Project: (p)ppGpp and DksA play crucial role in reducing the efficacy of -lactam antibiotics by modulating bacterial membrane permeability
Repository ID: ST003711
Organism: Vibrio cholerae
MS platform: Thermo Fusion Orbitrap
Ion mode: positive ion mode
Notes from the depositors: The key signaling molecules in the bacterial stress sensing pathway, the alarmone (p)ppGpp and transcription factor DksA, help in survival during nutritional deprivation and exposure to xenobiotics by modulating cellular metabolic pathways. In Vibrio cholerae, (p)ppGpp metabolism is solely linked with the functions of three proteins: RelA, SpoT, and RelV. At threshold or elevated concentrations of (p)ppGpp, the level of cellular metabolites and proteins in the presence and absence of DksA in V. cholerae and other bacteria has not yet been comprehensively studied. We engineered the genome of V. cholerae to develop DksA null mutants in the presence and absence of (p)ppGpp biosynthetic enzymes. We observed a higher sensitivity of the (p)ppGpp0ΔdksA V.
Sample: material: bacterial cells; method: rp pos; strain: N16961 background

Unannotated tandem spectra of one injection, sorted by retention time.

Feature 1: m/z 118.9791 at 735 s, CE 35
94.5047 / 1000
56.5490 / 990
82.2473 / 969
86.4060 / 924
78.5210 / 901
88.5531 / 888
54.2652 / 870

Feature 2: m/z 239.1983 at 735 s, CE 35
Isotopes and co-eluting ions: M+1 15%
239.1992 / 1000
105.8877 / 56
142.0482 / 48
99.0769 / 46

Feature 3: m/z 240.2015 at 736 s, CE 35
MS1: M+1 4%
240.2023 / 1000
202.6552 / 457
65.7444 / 406
173.5340 / 372
63.1260 / 371
93.6115 / 368
117.6826 / 366
64.1770 / 361
61.9792 / 359
95.0625 / 354
85.4131 / 343
50.6085 / 333
78.7121 / 325
109.1633 / 322

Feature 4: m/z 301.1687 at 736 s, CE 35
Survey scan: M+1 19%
84.9602 / 1000
301.1703 / 863
273.1748 / 406
286.9330 / 337
56.9652 / 277
268.9233 / 199
281.9439 / 176
233.1440 / 168
161.0126 / 156
166.2124 / 141
140.9825 / 136
168.0189 / 128
241.2565 / 126

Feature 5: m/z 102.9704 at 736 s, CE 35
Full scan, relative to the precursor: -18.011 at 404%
60.9580 / 1000
70.0763 / 969

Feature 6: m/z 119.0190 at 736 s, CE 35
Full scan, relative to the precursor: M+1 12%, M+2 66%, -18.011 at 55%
72.0811 / 1000
117.4872 / 823
110.8052 / 768
59.4375 / 715
50.1588 / 708
50.7864 / 679
102.8721 / 669
59.7877 / 654
86.0159 / 653
51.6207 / 650
79.5519 / 647

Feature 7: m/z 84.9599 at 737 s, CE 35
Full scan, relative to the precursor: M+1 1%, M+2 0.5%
70.6235 / 1000
56.9650 / 856
71.0593 / 813
67.7907 / 757

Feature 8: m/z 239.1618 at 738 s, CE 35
239.1628 / 1000
127.9659 / 161
184.0818 / 160
136.8806 / 152
190.8517 / 152
184.8428 / 140
152.9277 / 137
51.0067 / 129

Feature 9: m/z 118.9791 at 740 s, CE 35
72.0812 / 1000
72.0447 / 796
71.6383 / 792
86.5753 / 753
83.4023 / 691
72.5573 / 680
114.7953 / 676
56.4512 / 667
59.6571 / 658
60.0452 / 646
78.2643 / 642
57.4693 / 611
62.4661 / 590
83.7525 / 575
55.2567 / 571

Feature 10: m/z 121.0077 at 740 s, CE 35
56.9651 / 1000
54.3220 / 634
59.9170 / 569
56.9428 / 561
58.4378 / 550
55.4498 / 534
103.3172 / 514
107.2301 / 509
98.2212 / 504
72.4741 / 490
86.3822 / 479
50.7364 / 477
73.5935 / 462
85.5863 / 449
74.8663 / 445
79.1895 / 438
93.3672 / 427
77.4143 / 410

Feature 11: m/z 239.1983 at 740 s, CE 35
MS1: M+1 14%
239.1991 / 1000
95.0858 / 99
141.9372 / 55
73.9435 / 51
145.0349 / 49

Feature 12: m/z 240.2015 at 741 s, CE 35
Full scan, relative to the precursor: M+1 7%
240.2029 / 1000
173.5474 / 671
77.5339 / 390
98.3513 / 339
101.8461 / 338
57.6792 / 321
52.6303 / 315
83.2960 / 307
124.9159 / 301
53.3874 / 291
102.3834 / 290
104.1319 / 287

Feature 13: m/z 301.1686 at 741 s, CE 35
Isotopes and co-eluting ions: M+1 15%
84.9602 / 1000
301.1695 / 819
273.1747 / 312
233.1434 / 290
70.9808 / 243
286.9336 / 209
56.9651 / 189
161.0126 / 138
296.0114 / 135
294.1671 / 111

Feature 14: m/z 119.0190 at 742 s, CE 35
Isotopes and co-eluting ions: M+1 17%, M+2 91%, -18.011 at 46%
74.7069 / 1000
93.7124 / 863
54.2972 / 744
52.5660 / 731
104.0110 / 716

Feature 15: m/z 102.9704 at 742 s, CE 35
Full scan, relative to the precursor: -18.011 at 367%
56.0498 / 1000
94.5472 / 924
59.2965 / 748

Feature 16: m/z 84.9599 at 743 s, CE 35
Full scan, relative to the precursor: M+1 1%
56.9652 / 1000
57.0079 / 908
73.9842 / 749
55.0770 / 704

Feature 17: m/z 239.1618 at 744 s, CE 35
239.1629 / 1000
95.0860 / 164
81.0700 / 163
180.8519 / 131
105.0337 / 124
101.1092 / 116

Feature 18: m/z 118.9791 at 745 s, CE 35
91.0546 / 1000
117.2465 / 867
62.6365 / 707
67.8668 / 681
58.5140 / 668
88.0872 / 659
52.1679 / 654

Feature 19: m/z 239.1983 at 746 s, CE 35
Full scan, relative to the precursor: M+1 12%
239.1991 / 1000
142.1828 / 51
210.9390 / 49
133.0868 / 48

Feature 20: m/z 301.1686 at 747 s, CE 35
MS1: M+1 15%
301.1702 / 1000
84.9603 / 937
268.9224 / 388
273.1745 / 295
233.1434 / 280
215.1319 / 209
56.9650 / 179
94.9615 / 170
50.0410 / 153

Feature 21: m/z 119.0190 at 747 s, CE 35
105.0330 / 1000
70.9296 / 904
52.0829 / 865
51.9151 / 832

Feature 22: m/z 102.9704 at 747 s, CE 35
98.3346 / 1000
59.5314 / 807
75.3947 / 721
92.2853 / 710
50.3789 / 642

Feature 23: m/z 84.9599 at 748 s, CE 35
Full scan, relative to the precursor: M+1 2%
81.2995 / 1000
78.2222 / 981
52.2383 / 897
52.6299 / 849

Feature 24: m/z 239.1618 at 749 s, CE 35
239.1630 / 1000
57.0701 / 220
109.1018 / 202
232.8156 / 180

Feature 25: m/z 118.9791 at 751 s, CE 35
94.6727 / 1000
109.8017 / 977
69.7790 / 898
67.9041 / 896
60.0583 / 884
58.4975 / 869
98.1523 / 788

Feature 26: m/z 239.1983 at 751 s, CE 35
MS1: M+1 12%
239.1991 / 1000
227.7945 / 59
79.0552 / 55
165.8062 / 55
85.0324 / 45

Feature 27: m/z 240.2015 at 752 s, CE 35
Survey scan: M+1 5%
240.2026 / 1000
166.1673 / 896
54.9543 / 814
75.9969 / 801
74.0477 / 778
87.9308 / 730
153.0733 / 728

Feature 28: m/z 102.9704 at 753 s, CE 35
83.1170 / 1000
77.7424 / 886
80.5307 / 881
81.3039 / 850
95.0227 / 848
56.6109 / 845
83.6954 / 799
91.2094 / 776

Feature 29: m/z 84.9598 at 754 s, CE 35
72.9962 / 1000
70.4979 / 854
54.3049 / 839
50.1407 / 799

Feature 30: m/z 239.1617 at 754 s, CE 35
239.1628 / 1000
149.9966 / 299
81.0703 / 264
149.9786 / 258
225.0608 / 217
136.9346 / 205
221.8505 / 198
73.0049 / 196
79.0546 / 192
67.0544 / 187
150.0148 / 171
149.9692 / 160
151.9531 / 156

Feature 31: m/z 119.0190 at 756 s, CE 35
91.0548 / 1000
105.0038 / 885
62.9118 / 854
94.9748 / 773
94.9189 / 759

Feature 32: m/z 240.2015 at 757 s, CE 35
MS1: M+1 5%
240.2018 / 1000
219.8363 / 739
83.9235 / 597
137.8800 / 579
95.0609 / 503
52.9511 / 503
62.0231 / 492

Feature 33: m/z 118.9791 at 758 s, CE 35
76.9366 / 1000
72.0810 / 915
90.6752 / 877
111.9654 / 861
57.7983 / 797
58.4478 / 772

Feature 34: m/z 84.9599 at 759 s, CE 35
56.9651 / 1000
72.8864 / 827
58.0476 / 808
66.0471 / 771
80.0408 / 722
66.0490 / 716
76.0489 / 712
58.9666 / 686
74.9099 / 672
74.9001 / 667
56.9217 / 647
75.0554 / 643
77.9633 / 633
51.9933 / 578

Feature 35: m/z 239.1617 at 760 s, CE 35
239.1630 / 1000
67.0545 / 185
73.0472 / 181
234.2403 / 166
193.9769 / 162
106.0086 / 159

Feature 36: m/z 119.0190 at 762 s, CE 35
91.0546 / 1000
75.9777 / 752
58.0095 / 691
72.0813 / 614

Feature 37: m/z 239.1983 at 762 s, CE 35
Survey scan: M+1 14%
239.1994 / 1000
235.9811 / 82
55.0198 / 66
121.1432 / 63
229.2636 / 61
95.0861 / 61
99.9872 / 60
93.0262 / 56

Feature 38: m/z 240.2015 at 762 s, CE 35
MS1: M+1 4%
240.2019 / 1000
69.0602 / 610
202.1525 / 538
237.7942 / 522
84.8898 / 496

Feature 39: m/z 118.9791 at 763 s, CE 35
72.0810 / 1000
91.0546 / 982
86.9929 / 956
53.6420 / 818
70.1655 / 762
57.6350 / 751
77.8503 / 749
73.5279 / 739

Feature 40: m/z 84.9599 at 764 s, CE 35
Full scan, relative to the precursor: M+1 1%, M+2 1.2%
67.0732 / 1000
56.9650 / 950
67.7703 / 811
58.7226 / 800

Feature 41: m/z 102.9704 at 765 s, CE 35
90.3233 / 1000
68.2868 / 869
75.0733 / 858
71.0519 / 820
63.8161 / 797
67.1483 / 764

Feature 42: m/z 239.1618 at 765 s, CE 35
239.1631 / 1000
149.9954 / 277
149.9779 / 276
150.1628 / 245
95.0858 / 231
164.9176 / 224
233.1715 / 215
150.0044 / 214
53.9049 / 212
69.0844 / 193
68.0500 / 193

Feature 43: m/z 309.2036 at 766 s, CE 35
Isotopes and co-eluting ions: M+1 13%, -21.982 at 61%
309.2046 / 1000
215.1511 / 127
160.0726 / 126
135.8738 / 120

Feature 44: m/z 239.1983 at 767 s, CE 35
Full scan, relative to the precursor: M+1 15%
239.1991 / 1000
69.0702 / 84
161.8733 / 76
139.1403 / 76
91.0577 / 75
90.8664 / 73
125.0527 / 72
227.2789 / 68
130.1622 / 67
156.0890 / 65

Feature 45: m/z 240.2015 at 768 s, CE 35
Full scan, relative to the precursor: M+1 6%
240.2024 / 1000
115.0224 / 432
168.0331 / 332
123.1449 / 328
127.1091 / 327

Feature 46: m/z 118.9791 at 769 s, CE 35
91.0544 / 1000
84.7893 / 875
58.0654 / 804
84.6932 / 791
69.7995 / 781
102.5254 / 710
97.9090 / 695
81.4202 / 688
70.1796 / 651
55.7831 / 646
79.4234 / 630
51.2402 / 602
95.1475 / 595

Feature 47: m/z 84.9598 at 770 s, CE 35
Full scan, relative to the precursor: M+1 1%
56.9651 / 1000
55.0076 / 756
74.1743 / 754
57.6420 / 690

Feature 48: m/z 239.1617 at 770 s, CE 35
239.1626 / 1000
134.1379 / 185

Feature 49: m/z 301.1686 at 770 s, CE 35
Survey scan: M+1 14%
301.1707 / 1000
84.9603 / 992
56.9651 / 329
149.9976 / 273
125.8998 / 256
70.9809 / 241
252.0048 / 226
82.9794 / 221
149.9800 / 220

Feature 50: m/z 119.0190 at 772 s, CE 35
105.0035 / 1000
86.9930 / 996
63.5353 / 816
83.2318 / 726
68.4420 / 715
52.2777 / 683

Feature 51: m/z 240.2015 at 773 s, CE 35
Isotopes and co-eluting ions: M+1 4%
240.2029 / 1000
93.5731 / 794
187.7411 / 763
107.2936 / 760
131.8356 / 729
117.3777 / 712
184.5745 / 709
161.5105 / 699
102.4884 / 685
157.7273 / 669
117.5080 / 666
